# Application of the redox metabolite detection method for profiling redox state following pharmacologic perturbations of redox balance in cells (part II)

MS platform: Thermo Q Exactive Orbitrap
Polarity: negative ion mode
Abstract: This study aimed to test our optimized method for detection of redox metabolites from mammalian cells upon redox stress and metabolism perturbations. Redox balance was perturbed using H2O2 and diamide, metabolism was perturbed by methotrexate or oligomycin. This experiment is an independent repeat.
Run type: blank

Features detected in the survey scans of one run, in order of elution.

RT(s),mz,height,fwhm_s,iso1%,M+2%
782,260.892,3.1e4,91,-,-
782,131.071,2.6e4,50,-,-
782,336.328,1.5e4,11,-,-
784,96.977,3.1e4,22,-,-
784,149.061,2.5e4,26,-,-
784,105.056,2.3e4,50,-,-
784,354.892,2.2e4,6,-,-
784,181.015,2.1e4,20,-,-
784,231.006,1.6e4,13,-,-
784,131.926,1.6e4,22,-,-
784,232.900,1.5e4,13,-,-
786,159.894,1.9e4,18,-,-
786,462.995,1.7e4,7,-,-
786,390.843,1.6e4,9,-,-
786,296.883,1.6e4,24,-,-
786,75.995,1.6e4,13,-,-
786,396.848,1.6e4,9,-,-
788,173.082,3.1e4,129,-,-
788,103.040,2.6e4,50,-,-
788,143.035,2.4e4,28,-,-
788,207.103,2.2e4,42,-,-
788,72.993,2.1e4,46,-,-
788,116.035,2.0e4,13,-,-
788,186.115,1.8e4,18,-,-
788,169.135,1.6e4,37,-,-
788,298.872,1.6e4,8,-,-
788,312.011,1.6e4,22,-,-
790,239.872,2.8e4,16,-,-
791,242.873,2.9e4,26,-,-
791,197.097,2.4e4,22,-,-
791,198.918,2.2e4,33,-,-
791,160.893,2.2e4,18,-,-
791,221.082,2.1e4,8,-,-
791,286.013,2.0e4,47,-,-
791,158.935,1.6e4,15,-,-
793,112.999,2.4e4,94,-,-
793,239.129,2.3e4,7,-,-
793,254.876,2.2e4,60,-,-
793,198.950,1.7e4,13,-,-
793,156.895,1.7e4,15,-,-
793,299.044,1.7e4,7,-,-
793,307.996,1.6e4,10,-,-
793,138.942,1.5e4,9,-,-
793,272.917,1.5e4,9,-,-
793,220.919,1.3e4,15,-,-
795,315.886,2.4e4,9,-,-
795,242.221,2.4e4,12,-,-
795,111.009,2.3e4,31,-,-
795,416.834,1.8e4,9,-,-
795,306.898,1.7e4,10,-,-
795,221.182,1.7e4,15,-,-
795,126.093,1.6e4,20,-,-
795,286.923,1.6e4,9,-,-
795,191.108,1.5e4,13,-,-
797,308.058,2.1e4,46,-,-
797,244.906,1.9e4,32,-,-
797,436.833,1.6e4,20,-,-
799,143.916,3.1e4,13,-,-
799,141.056,2.6e4,94,-,-
799,167.024,2.3e4,9,-,-
799,187.061,1.5e4,9,-,-
802,221.119,2.7e4,13,-,-
802,134.973,2.1e4,11,-,-
802,212.976,2.0e4,9,-,-
802,103.999,1.9e4,15,-,-
802,190.919,1.6e4,13,-,-
804,109.041,2.3e4,33,-,-
804,340.898,2.0e4,7,-,-
804,227.072,1.9e4,20,-,-
804,229.145,1.8e4,33,-,-
804,412.863,1.7e4,11,-,-
804,492.871,1.7e4,15,-,-
804,213.113,1.7e4,9,-,-
804,207.103,1.7e4,11,-,-
804,458.815,1.6e4,15,-,-
804,410.836,1.6e4,9,-,-
804,414.858,1.6e4,9,-,-
806,211.145,1.9e4,20,-,-
806,336.328,1.4e4,13,-,-
808,122.025,2.4e4,254,-,-
808,390.844,2.2e4,8,-,-
808,197.155,2.0e4,26,-,-
808,138.942,1.9e4,13,-,-
808,346.878,1.9e4,11,-,-
808,304.901,1.8e4,4,-,-
808,231.176,1.8e4,19,-,-
808,296.883,1.6e4,18,-,-
808,312.911,1.6e4,7,-,-
808,332.897,1.4e4,22,-,-
810,139.077,2.5e4,15,-,-
810,182.964,2.3e4,35,-,-
810,93.001,1.9e4,31,-,-
810,316.850,1.9e4,9,-,-
810,121.066,1.8e4,20,-,-
810,125.024,1.7e4,24,-,-
810,233.191,1.5e4,7,-,-
810,318.883,1.5e4,15,-,-
810,225.186,1.4e4,12,-,-
810,191.020,1.4e4,9,-,-
813,258.948,2.6e4,8,-,-
